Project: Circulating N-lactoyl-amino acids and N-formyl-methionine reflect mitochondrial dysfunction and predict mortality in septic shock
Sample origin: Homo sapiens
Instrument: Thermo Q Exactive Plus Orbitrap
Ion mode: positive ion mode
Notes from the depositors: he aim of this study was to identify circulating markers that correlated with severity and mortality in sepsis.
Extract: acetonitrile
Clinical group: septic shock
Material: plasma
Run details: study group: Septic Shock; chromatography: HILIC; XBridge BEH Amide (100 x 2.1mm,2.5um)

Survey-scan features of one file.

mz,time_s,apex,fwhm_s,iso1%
499.132,493,4.2e4,18,-
129.102,494,6.3e5,17,8
289.053,494,1.9e5,21,-
492.114,494,1.6e5,25,24
134.094,494,1.3e5,36,-
171.053,494,1.3e5,25,-
101.107,494,1.1e5,25,-
162.126,494,9.8e4,10,-
477.150,494,8.1e4,11,-
175.136,494,6.6e4,17,-
439.203,494,5.9e4,13,-
239.106,494,5.3e4,25,-
139.050,494,5.0e4,20,-
367.031,494,4.6e4,21,-
131.083,494,4.4e4,10,-
463.161,494,4.1e4,21,-
82.065,494,4.1e4,12,-
179.128,495,5.3e5,11,18
260.197,495,4.6e5,9,13
357.249,495,3.5e5,10,21
231.069,495,9.4e4,23,-
147.133,495,4.3e4,12,-
179.630,498,5.5e4,6,-
144.102,499,3.3e5,12,-
273.080,499,9.1e4,27,-
175.196,500,6.6e4,7,-
116.076,500,4.8e4,21,-
80.049,501,3.2e5,6,-
126.091,501,6.8e4,11,-
186.124,501,6.0e4,14,-
143.118,501,5.6e4,25,-
297.041,501,4.4e4,17,-
88.076,502,5.2e5,49,-
144.982,502,1.9e5,302,-
146.980,502,7.7e4,299,-
369.249,502,7.3e4,10,-
258.980,502,4.5e4,62,-
185.128,505,9.8e4,11,-
163.108,505,6.1e4,39,-
128.954,506,6.0e5,12,-
478.099,506,4.8e4,57,-
110.071,507,3.2e5,126,-
133.093,507,8.6e4,8,-
309.165,507,6.9e4,34,-
142.939,509,4.9e4,229,-
116.066,511,6.6e4,16,-
176.141,515,7.1e4,11,-
130.123,515,6.7e4,11,-
500.081,515,4.9e4,70,-
128.954,520,6.7e5,18,-
114.066,520,2.8e5,159,-
298.187,529,3.7e5,11,16
325.161,532,5.6e4,20,-
124.039,534,4.8e4,144,-
104.071,542,3.6e5,499,-
159.149,542,2.3e5,29,9
471.976,542,7.1e4,63,-
365.996,542,6.9e4,65,-
389.973,543,4.8e5,81,12
315.061,543,1.1e5,69,-
363.036,543,1.0e5,54,-
315.095,543,8.0e4,48,-
423.986,543,4.1e4,58,-
509.933,544,6.3e4,83,-
344.014,547,2.6e5,63,-
383.965,547,1.5e5,71,-
487.950,547,1.5e5,85,-
119.090,547,1.0e5,469,-
347.012,548,4.8e5,56,-
177.087,548,4.3e5,145,-
236.096,548,8.2e4,70,-
708.038,548,7.3e4,44,-
691.011,548,5.9e4,46,30
332.057,548,5.0e4,49,-
247.093,548,4.1e4,32,-
367.991,553,1.1e6,75,12
235.092,553,9.4e5,75,-
331.054,553,4.0e5,74,-
465.968,553,2.1e5,81,15
443.986,553,1.7e5,73,-
712.993,553,1.2e5,43,32
315.099,553,1.2e5,66,-
324.001,553,1.0e5,69,-
315.065,553,9.1e4,58,-
348.014,553,8.4e4,51,-
276.196,553,7.2e4,318,-
445.969,553,6.5e4,75,-
756.957,553,5.1e4,53,-
467.950,553,4.6e4,80,-
128.954,554,4.8e5,13,-
317.084,554,2.7e5,74,10
302.020,554,1.6e5,69,-
405.947,554,1.3e5,78,-
734.975,554,9.3e4,48,-
148.060,554,7.9e4,94,-
206.152,554,4.4e4,19,-
315.055,554,4.3e4,55,-
124.039,563,4.4e4,10,-
89.035,567,1.5e5,470,-
565.927,567,4.4e4,91,-
128.954,586,6.2e5,36,-
257.074,590,5.2e4,236,-
154.061,590,4.2e4,9,-
156.077,598,1.0e6,95,-
128.954,604,7.1e5,18,-
339.038,607,8.2e4,185,-
186.912,609,5.3e4,229,-
142.948,625,6.8e5,145,-
128.954,634,7.0e5,124,-
144.928,634,2.2e5,216,-
361.020,634,4.5e4,116,-
116.071,641,1.1e6,90,-
147.113,641,6.9e5,21,-
168.946,641,4.8e4,152,-
164.930,642,3.3e5,249,-
154.061,652,4.3e4,258,-
142.948,661,7.4e5,27,-
236.899,665,5.8e4,187,-
262.907,676,1.2e5,198,-
142.948,677,7.4e5,38,-
220.925,677,3.2e5,227,-
158.922,680,8.3e4,224,-
114.066,681,2.4e5,34,-
300.892,681,1.1e5,178,-
242.907,681,7.2e4,190,-
340.884,681,5.7e4,184,-
114.066,694,2.2e5,25,-
298.903,702,6.2e4,267,-
240.990,703,4.4e4,196,-
142.948,715,6.6e5,26,-
188.176,734,8.4e4,56,-
118.069,740,5.8e4,396,-
114.066,743,2.1e5,9,-
216.020,749,4.5e4,158,-
215.016,753,5.7e5,173,-
114.066,754,2.0e5,9,-
230.990,754,7.9e4,144,-
214.032,755,1.6e5,161,9
114.066,758,1.9e5,5,-
114.066,771,2.1e5,16,-
288.196,784,4.9e4,127,-
209.073,785,4.2e4,101,-
119.086,801,2.0e5,147,-
210.061,801,8.0e4,97,-
103.050,801,4.7e4,214,-
85.028,801,4.1e4,110,-
176.962,802,2.6e5,126,-
135.080,802,2.1e5,156,12
114.066,802,1.9e5,12,-
186.107,802,4.9e4,149,-
137.133,802,4.2e4,105,-
88.039,810,5.3e4,115,-
74.060,812,1.9e5,386,-
114.066,813,2.0e5,32,-
108.044,813,5.1e4,173,-
198.943,814,2.7e5,123,-
254.939,814,4.8e4,166,-
122.060,826,5.1e4,117,-
180.087,827,1.1e5,231,-
124.039,827,7.0e4,212,-
346.020,827,6.5e4,310,-
214.090,829,2.9e5,111,-
290.906,829,8.5e4,87,-
144.066,829,7.4e4,367,-
126.055,830,1.1e5,183,-
276.921,830,8.0e4,192,-
106.068,833,6.1e4,167,-
157.975,838,4.3e4,89,-
100.039,839,8.6e4,219,-
96.995,839,7.6e4,70,-
203.053,839,6.9e4,114,-
190.107,839,4.5e4,223,-
240.000,842,1.5e5,63,-
274.932,842,1.5e5,71,-
224.965,842,1.3e5,70,-
209.990,842,1.3e5,75,13
88.058,842,1.2e5,113,-
168.998,842,1.0e5,62,-
256.973,842,5.0e4,50,-
132.075,842,4.8e4,149,-
261.088,842,4.3e4,101,-
161.024,843,5.9e5,68,-
254.975,843,4.0e5,72,-
240.998,843,1.2e5,65,-
501.199,843,7.1e4,115,26
316.979,843,6.7e4,50,-
100.051,843,5.1e4,156,-
286.968,843,5.0e4,98,-
220.991,843,4.9e4,62,-
199.009,847,1.9e5,66,-
295.190,847,1.5e5,7,-
317.172,847,9.6e4,10,20
333.146,847,5.2e4,10,-
113.060,847,4.8e4,91,-
528.198,847,4.6e4,18,-
191.073,848,3.9e5,18,8
318.939,848,1.8e5,30,20
313.983,848,1.5e5,51,18
174.973,848,1.3e5,64,-
167.037,848,1.0e5,33,-
